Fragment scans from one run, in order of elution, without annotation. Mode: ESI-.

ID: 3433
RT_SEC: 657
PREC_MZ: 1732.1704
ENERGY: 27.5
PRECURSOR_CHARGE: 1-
MZ | INTENSITY
172.7368 | 0.11
192.0128 | 0.11
245.0080 | 0.13
249.0341 | 0.12
283.2648 | 0.27
303.2345 | 1.00
323.7907 | 0.13
350.2007 | 0.13
407.8770 | 0.14
431.5658 | 0.15
509.1045 | 0.20
596.5910 | 0.14
627.8740 | 0.15
632.9578 | 0.14
752.3029 | 0.18
794.5753 | 0.35
982.2198 | 0.18
1376.4510 | 0.19
$$$$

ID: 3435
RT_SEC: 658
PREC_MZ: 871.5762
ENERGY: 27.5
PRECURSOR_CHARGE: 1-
MZ | INTENSITY
61.9882 | 1.00
91.9715 | 0.11
91.9776 | 0.22
250.0406 | 0.06
303.2336 | 0.22
341.9859 | 0.08
570.0369 | 0.07
871.5793 | 0.09
$$$$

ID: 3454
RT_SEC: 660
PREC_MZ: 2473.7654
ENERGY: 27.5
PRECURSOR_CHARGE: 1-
MZ | INTENSITY
224.0684 | 0.02
259.2437 | 0.06
272.5346 | 0.02
283.2642 | 0.42
284.2686 | 0.03
303.2332 | 1.00
304.2363 | 0.10
322.1311 | 0.03
406.9865 | 0.03
508.3413 | 0.12
794.5693 | 0.41
795.5797 | 0.10
880.7905 | 0.04
1100.7854 | 0.04
1730.4512 | 0.04
2375.3074 | 0.04
$$$$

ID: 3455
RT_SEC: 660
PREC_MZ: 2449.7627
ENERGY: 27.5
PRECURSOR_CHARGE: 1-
MZ | INTENSITY
279.6428 | 0.32
303.2329 | 1.00
684.1065 | 0.37
770.5709 | 0.44
794.5768 | 0.91
842.9246 | 0.38
1609.8536 | 0.46
$$$$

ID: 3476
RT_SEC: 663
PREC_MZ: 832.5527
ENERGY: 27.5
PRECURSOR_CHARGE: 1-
MZ | INTENSITY
91.9756 | 0.15
168.0434 | 0.07
224.0699 | 0.08
229.1959 | 0.07
255.2330 | 0.09
279.2330 | 1.00
280.2365 | 0.91
281.2406 | 0.43
282.2523 | 0.17
283.2426 | 0.29
283.2651 | 0.26
284.2679 | 0.32
285.2720 | 0.11
307.2633 | 0.13
308.2658 | 0.18
327.2330 | 0.63
522.3198 | 0.15
772.5779 | 0.10
$$$$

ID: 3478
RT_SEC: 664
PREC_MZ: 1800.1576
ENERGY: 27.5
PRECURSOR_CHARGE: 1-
MZ | INTENSITY
154.0677 | 0.45
240.1124 | 0.55
251.5853 | 0.60
303.2328 | 0.96
303.6595 | 0.59
381.3381 | 0.71
597.1964 | 0.74
630.2278 | 1.00
$$$$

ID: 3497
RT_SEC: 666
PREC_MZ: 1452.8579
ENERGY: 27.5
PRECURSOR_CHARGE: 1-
MZ | INTENSITY
113.7217 | 0.38
116.6920 | 0.41
121.4549 | 0.49
245.5896 | 0.42
249.6127 | 0.45
306.0822 | 1.00
605.6713 | 0.54
1452.8678 | 0.70
$$$$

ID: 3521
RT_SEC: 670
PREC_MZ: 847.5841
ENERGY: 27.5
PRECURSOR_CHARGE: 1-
MZ | INTENSITY
61.9883 | 1.00
91.9739 | 0.19
150.9113 | 0.05
227.1474 | 0.06
279.2328 | 0.20
280.2371 | 0.08
284.2681 | 0.07
348.2828 | 0.06
450.7730 | 0.07
635.5906 | 0.07
815.5263 | 0.06
$$$$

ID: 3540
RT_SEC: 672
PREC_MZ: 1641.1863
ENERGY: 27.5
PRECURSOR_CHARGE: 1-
MZ | INTENSITY
259.2433 | 0.04
279.2332 | 1.00
279.2625 | 0.07
280.2361 | 0.25
283.2642 | 0.59
284.2682 | 0.16
303.2333 | 0.77
304.2378 | 0.19
424.9483 | 0.04
440.1311 | 0.04
508.3401 | 0.15
551.7817 | 0.04
770.5677 | 0.15
771.5737 | 0.19
793.6337 | 0.05
794.5820 | 0.15
795.5818 | 0.16
1111.8107 | 0.05
$$$$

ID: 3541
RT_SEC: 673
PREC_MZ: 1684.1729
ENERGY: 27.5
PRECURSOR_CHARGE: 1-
MZ | INTENSITY
174.4728 | 0.07
279.2330 | 1.00
280.2354 | 0.20
283.2649 | 0.27
342.6519 | 0.10
395.0609 | 0.10
587.3722 | 0.10
770.5666 | 0.19
771.5773 | 0.14
$$$$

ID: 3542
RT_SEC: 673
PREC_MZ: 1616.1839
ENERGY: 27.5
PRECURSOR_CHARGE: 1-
MZ | INTENSITY
279.2331 | 1.00
283.2643 | 0.34
508.3411 | 0.07
770.5717 | 0.38
$$$$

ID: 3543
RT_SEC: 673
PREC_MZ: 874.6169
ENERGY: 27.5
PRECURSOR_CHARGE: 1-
MZ | INTENSITY
89.0251 | 1.00
91.9731 | 0.14
91.9794 | 0.04
132.0687 | 0.03
152.0411 | 0.02
213.0504 | 0.02
276.2220 | 0.02
279.2330 | 0.23
283.2643 | 0.08
403.1709 | 0.02
$$$$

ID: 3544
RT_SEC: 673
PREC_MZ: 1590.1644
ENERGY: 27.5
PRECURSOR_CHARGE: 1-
MZ | INTENSITY
130.0597 | 0.14
188.2005 | 0.22
214.3712 | 0.22
255.2327 | 0.34
268.9072 | 0.21
279.2330 | 0.66
281.2490 | 1.00
357.5683 | 0.24
393.5382 | 0.25
438.6827 | 0.25
516.3323 | 0.29
864.5390 | 0.32
1098.4674 | 0.32
$$$$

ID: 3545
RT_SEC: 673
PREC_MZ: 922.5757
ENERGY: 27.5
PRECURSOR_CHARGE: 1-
MZ | INTENSITY
72.9967 | 0.25
91.9714 | 0.54
91.9777 | 0.97
110.8673 | 0.26
112.9876 | 1.00
176.8638 | 0.24
295.3659 | 0.29
541.5981 | 0.26
$$$$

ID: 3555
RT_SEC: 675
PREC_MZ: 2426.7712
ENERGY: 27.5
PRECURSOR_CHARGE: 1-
MZ | INTENSITY
193.3581 | 0.09
244.2098 | 0.09
279.2330 | 1.00
280.2364 | 0.21
283.2646 | 0.56
303.2336 | 0.36
770.5775 | 0.53
771.5677 | 0.21
1394.7784 | 0.13
$$$$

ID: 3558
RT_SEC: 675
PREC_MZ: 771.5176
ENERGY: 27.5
MZ | INTENSITY
91.9757 | 0.05
168.0442 | 0.06
224.0703 | 0.03
279.2329 | 1.00
280.2364 | 0.69
283.2643 | 0.35
284.2676 | 0.24
$$$$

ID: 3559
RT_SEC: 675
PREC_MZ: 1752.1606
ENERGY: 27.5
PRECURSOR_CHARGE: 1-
MZ | INTENSITY
163.9328 | 0.52
192.6298 | 0.61
218.4341 | 0.71
693.3574 | 0.78
742.1585 | 0.90
766.1835 | 0.86
873.0943 | 0.84
1088.9762 | 1.00
1097.2988 | 0.95
1277.9598 | 0.99
$$$$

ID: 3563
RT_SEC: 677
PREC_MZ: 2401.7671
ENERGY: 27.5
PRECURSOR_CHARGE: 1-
MZ | INTENSITY
279.2330 | 1.00
280.2365 | 0.08
283.2644 | 0.34
508.3418 | 0.08
770.5719 | 0.51
771.5719 | 0.11
$$$$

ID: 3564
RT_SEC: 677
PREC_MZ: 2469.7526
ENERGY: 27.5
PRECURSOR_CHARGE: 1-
MZ | INTENSITY
196.7990 | 0.09
222.2670 | 0.10
225.0319 | 0.09
230.6299 | 0.11
235.8248 | 0.10
279.2331 | 1.00
281.6309 | 0.10
283.2642 | 0.43
377.7148 | 0.12
418.6582 | 0.11
473.1385 | 0.11
650.5028 | 0.12
770.5741 | 0.59
839.6527 | 0.15
1004.8840 | 0.14
1077.9686 | 0.14
1078.2164 | 0.15
1480.6196 | 0.16
$$$$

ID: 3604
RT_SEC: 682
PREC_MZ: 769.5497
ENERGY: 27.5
MZ | INTENSITY
85.8939 | 0.10
91.9768 | 0.44
135.1389 | 0.10
211.1140 | 0.13
260.2472 | 0.17
283.2639 | 0.29
284.2673 | 0.53
285.2708 | 0.27
303.2320 | 0.58
304.2365 | 1.00
305.2401 | 0.67
621.5255 | 0.13
639.5561 | 0.13
652.3915 | 0.13
710.0157 | 0.12
$$$$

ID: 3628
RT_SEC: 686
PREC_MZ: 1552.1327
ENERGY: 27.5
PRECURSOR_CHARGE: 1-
MZ | INTENSITY
140.0127 | 0.04
171.6638 | 0.02
196.0394 | 0.03
196.6326 | 0.03
205.1951 | 0.03
259.2440 | 0.08
283.2644 | 0.49
284.2680 | 0.08
303.2332 | 1.00
304.2365 | 0.24
438.2740 | 0.03
480.3085 | 0.08
738.0764 | 0.04
766.5385 | 0.10
767.5443 | 0.11
899.8491 | 0.03
$$$$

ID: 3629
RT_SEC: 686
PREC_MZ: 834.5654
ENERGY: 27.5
MZ | INTENSITY
91.9738 | 0.18
140.0132 | 0.03
196.0395 | 0.03
229.1967 | 0.03
259.2433 | 0.07
279.2337 | 0.05
280.2375 | 0.07
281.2402 | 0.08
282.2428 | 0.03
283.2665 | 0.38
284.2686 | 0.02
303.2330 | 1.00
327.2333 | 0.18
480.3102 | 0.09
524.3363 | 0.02
707.3491 | 0.02
766.5388 | 0.05
834.5666 | 0.02
$$$$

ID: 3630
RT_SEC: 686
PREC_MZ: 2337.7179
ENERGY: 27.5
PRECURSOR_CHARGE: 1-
MZ | INTENSITY
187.8463 | 0.09
193.4738 | 0.08
263.4563 | 0.10
283.2643 | 0.44
297.3250 | 0.10
303.2332 | 1.00
408.4846 | 0.11
520.5355 | 0.14
548.1002 | 0.14
766.5381 | 0.32
910.0211 | 0.13
1823.5303 | 0.13
$$$$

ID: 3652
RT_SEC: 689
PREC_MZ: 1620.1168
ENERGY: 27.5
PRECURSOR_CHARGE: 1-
MZ | INTENSITY
124.5154 | 0.10
131.4052 | 0.09
160.9272 | 0.11
179.8869 | 0.10
209.2504 | 0.12
246.6747 | 0.12
272.5476 | 0.14
283.2649 | 0.62
303.2328 | 1.00
304.2361 | 0.39
305.8443 | 0.13
462.0197 | 0.20
463.5620 | 0.17
706.6241 | 0.17
766.5389 | 0.21
767.5456 | 0.32
998.3054 | 0.21
1402.4009 | 0.24
$$$$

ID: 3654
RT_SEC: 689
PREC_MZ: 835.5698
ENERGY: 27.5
MZ | INTENSITY
78.0955 | 0.06
91.9739 | 0.63
160.8905 | 0.07
283.2389 | 0.09
283.2647 | 0.29
284.2690 | 0.24
287.3483 | 0.07
303.2330 | 1.00
304.2363 | 0.86
327.2323 | 0.18
328.2346 | 0.11
452.7614 | 0.08
504.7853 | 0.08
520.2680 | 0.07
525.3467 | 0.08
783.4181 | 0.08
$$$$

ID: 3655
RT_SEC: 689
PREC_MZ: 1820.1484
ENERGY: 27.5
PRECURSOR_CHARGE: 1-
MZ | INTENSITY
128.7753 | 0.36
139.0969 | 0.42
163.1892 | 0.46
174.3844 | 0.53
237.8066 | 0.69
277.2226 | 0.66
347.2084 | 0.62
370.5945 | 0.63
659.4053 | 0.70
663.3448 | 0.75
1393.2280 | 1.00
$$$$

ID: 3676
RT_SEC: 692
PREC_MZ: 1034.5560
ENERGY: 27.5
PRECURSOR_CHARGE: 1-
MZ | INTENSITY
91.9741 | 0.15
91.9794 | 0.06
112.9871 | 1.00
162.0855 | 0.03
180.9740 | 0.07
239.7572 | 0.03
713.3683 | 0.04
$$$$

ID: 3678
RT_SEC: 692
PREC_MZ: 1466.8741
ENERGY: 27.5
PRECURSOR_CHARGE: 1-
MZ | INTENSITY
109.0533 | 0.25
306.0830 | 0.87
589.8593 | 0.34
958.1606 | 0.33
1107.1506 | 0.36
1174.2252 | 0.35
1466.8685 | 1.00
$$$$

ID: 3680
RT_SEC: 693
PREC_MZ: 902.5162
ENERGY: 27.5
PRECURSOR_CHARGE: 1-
MZ | INTENSITY
91.9740 | 0.46
180.2194 | 0.12
191.1852 | 0.11
199.7623 | 0.13
235.0845 | 0.11
247.8830 | 0.11
283.2646 | 0.26
303.2334 | 1.00
328.0822 | 0.11
480.3053 | 0.13
622.9029 | 0.12
658.2780 | 0.13
766.5381 | 0.23
803.7864 | 0.12
846.3933 | 0.13
$$$$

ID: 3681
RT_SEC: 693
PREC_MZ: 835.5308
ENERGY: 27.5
MZ | INTENSITY
91.9714 | 0.30
91.9775 | 0.59
177.7983 | 0.16
211.9129 | 0.18
283.2660 | 0.40
303.2333 | 1.00
304.2365 | 0.72
$$$$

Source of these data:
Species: Mus musculus
Mass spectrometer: Thermo Q Exactive Orbitrap
This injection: treatment: dimethyl fumarate; medium: control diet; material: blood plasma; sample source: Plasma; chromatography: Reversed phase; Thermo Acclaim C30 (150 x 2.1mm,3um); diet: ctrl
Study: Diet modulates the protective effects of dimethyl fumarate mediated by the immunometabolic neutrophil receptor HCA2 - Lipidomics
